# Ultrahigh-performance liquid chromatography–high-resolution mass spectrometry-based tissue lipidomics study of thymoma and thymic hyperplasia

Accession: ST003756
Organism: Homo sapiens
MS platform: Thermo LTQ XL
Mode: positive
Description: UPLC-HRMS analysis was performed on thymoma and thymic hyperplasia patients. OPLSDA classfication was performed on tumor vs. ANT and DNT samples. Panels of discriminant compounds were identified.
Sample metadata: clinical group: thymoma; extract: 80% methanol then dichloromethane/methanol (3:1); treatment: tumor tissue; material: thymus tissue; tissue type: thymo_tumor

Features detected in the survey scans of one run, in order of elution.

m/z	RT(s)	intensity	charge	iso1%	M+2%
826.685	755	1.3e4	-	-	-
866.662	756	3.2e4	1	49	-
875.669	756	1.1e4	-	-	-
586.540	758	3.5e4	-	-	-
591.495	758	1.1e4	-	-	-
614.571	759	1.0e4	-	-	-
750.628	760	3.5e4	1	16	-
850.667	763	5.7e4	-	-	-
587.543	763	1.2e4	1	23	-
662.604	767	3.2e4	-	-	-
662.626	767	2.0e4	1	53	-
662.653	767	1.0e4	1	46	-
851.670	768	2.8e4	-	-	-
198.296	768	1.7e4	-	-	-
833.637	768	1.1e4	-	-	-
338.332	769	1.1e4	1	34	-
165.645	769	1.1e4	-	-	-
801.655	770	1.3e4	-	-	-
715.508	770	1.3e4	1	49	-
782.626	770	1.1e4	-	-	-
662.632	771	1.4e4	1	48	-
662.607	772	2.9e4	-	-	-
685.508	772	1.7e4	-	-	-
645.545	772	1.5e4	1	41	-
200.167	772	1.1e4	-	-	-
663.557	773	2.2e4	-	-	-
716.618	773	1.8e4	1	50	-
662.491	773	1.2e4	-	-	-
617.511	774	5.4e4	-	-	-
798.600	775	3.3e4	-	-	-
800.652	775	3.3e4	-	-	-
633.486	775	3.2e4	1	36	-
641.591	775	2.2e4	1	23	-
709.515	775	1.2e4	1	54	-
200.168	775	1.1e4	-	-	-
824.652	776	9.4e4	1	48	13
174.160	776	8.5e4	-	-	-
104.107	776	1.6e4	-	-	-
318.301	776	1.0e4	-	-	-
640.588	778	6.8e4	-	-	-
